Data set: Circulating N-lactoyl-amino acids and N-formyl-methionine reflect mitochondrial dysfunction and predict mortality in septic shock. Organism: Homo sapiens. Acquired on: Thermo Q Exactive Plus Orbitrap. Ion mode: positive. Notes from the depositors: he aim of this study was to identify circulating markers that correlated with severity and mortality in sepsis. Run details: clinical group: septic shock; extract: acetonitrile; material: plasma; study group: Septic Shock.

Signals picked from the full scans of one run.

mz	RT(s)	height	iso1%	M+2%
423.215	172	1.0e5	-	-
499.000	172	8.6e4	-	-
535.331	172	6.2e4	-	-
469.353	172	4.9e4	-	-
639.363	172	4.8e4	-	-
432.280	172	4.2e4	-	-
942.306	172	4.0e4	-	-
572.364	172	3.5e4	-	-
313.143	173	1.7e5	-	-
135.997	173	5.5e4	-	-
948.315	173	3.9e4	-	-
477.213	173	3.6e4	-	-
115.050	174	2.3e5	-	-
137.032	174	6.5e4	-	-
105.033	174	5.7e4	-	-
229.097	174	4.3e4	-	-
218.081	174	4.2e4	-	-
201.102	175	6.4e4	-	-
205.097	175	3.8e4	-	-
583.254	176	7.0e5	37	9
247.107	176	5.8e5	14	-
468.351	176	2.8e5	-	-
479.228	176	1.7e5	36	-
100.112	176	1.6e5	-	-
139.086	176	1.3e5	-	-
162.058	176	1.2e5	-	-
528.094	176	8.5e4	-	-
430.295	176	8.1e4	-	-
180.065	176	6.5e4	-	-
101.071	176	5.7e4	-	-
386.123	176	5.1e4	-	-
571.394	176	4.6e4	43	-
265.116	176	4.1e4	-	-
285.063	176	4.1e4	-	-
560.262	176	4.0e4	-	-
159.092	176	3.4e4	-	-
286.103	178	7.2e5	-	-
326.114	178	3.5e5	15	-
166.072	178	2.7e5	-	-
899.635	178	2.5e5	58	19
512.120	178	2.2e5	26	-
269.089	178	1.4e5	14	-
256.300	178	1.4e5	-	-
538.280	178	1.3e5	28	-
343.141	178	1.0e5	-	-
197.084	178	8.1e4	-	-
961.434	178	7.4e4	49	-
245.186	178	6.5e4	-	-
937.590	178	5.9e4	68	-
259.165	178	4.0e4	-	-
481.363	178	3.8e4	-	-
987.594	178	3.8e4	58	-
182.081	178	3.6e4	-	-
281.147	178	3.4e4	-	-
243.134	178	3.4e4	-	-
966.616	178	3.4e4	-	-
120.056	178	3.4e4	-	-
141.139	179	1.9e5	-	-
195.076	179	1.3e5	-	-
364.070	179	6.7e4	-	-
215.070	179	6.2e4	-	-
187.108	179	4.3e4	-	-
288.087	179	3.6e4	-	-
732.417	179	3.4e4	-	-
921.616	180	4.5e5	64	22
757.398	180	1.0e5	52	-
432.299	180	8.0e4	-	-
135.092	180	4.1e4	-	-
735.416	180	3.9e4	-	-
305.085	181	7.6e5	12	-
488.277	181	7.2e5	28	8
283.103	181	6.7e5	11	-
324.059	181	3.0e5	12	-
136.062	181	2.8e5	10	-
341.156	181	2.3e5	14	-
293.147	181	2.2e5	13	-
348.096	181	2.1e5	15	-
754.399	181	9.5e4	44	-
943.598	181	7.3e4	51	-
780.551	181	6.8e4	52	-
301.117	181	4.9e4	-	-
145.076	181	4.2e4	-	-
430.161	181	4.1e4	-	-
175.053	181	4.0e4	-	-
308.085	183	6.0e5	12	-
202.180	183	3.0e5	12	-
321.059	183	2.5e5	14	-
246.108	183	1.7e5	-	-
105.070	183	1.0e5	-	-
287.107	183	8.4e4	-	-
181.061	183	5.7e4	-	-
510.259	183	5.4e4	-	-
286.216	183	4.5e4	-	-
500.178	183	4.0e4	-	-
494.285	184	2.4e5	-	-
279.131	184	1.4e5	-	-
126.128	184	1.2e5	-	-
359.124	184	9.8e4	-	-
128.953	184	6.1e4	-	-
760.289	184	5.8e4	-	-
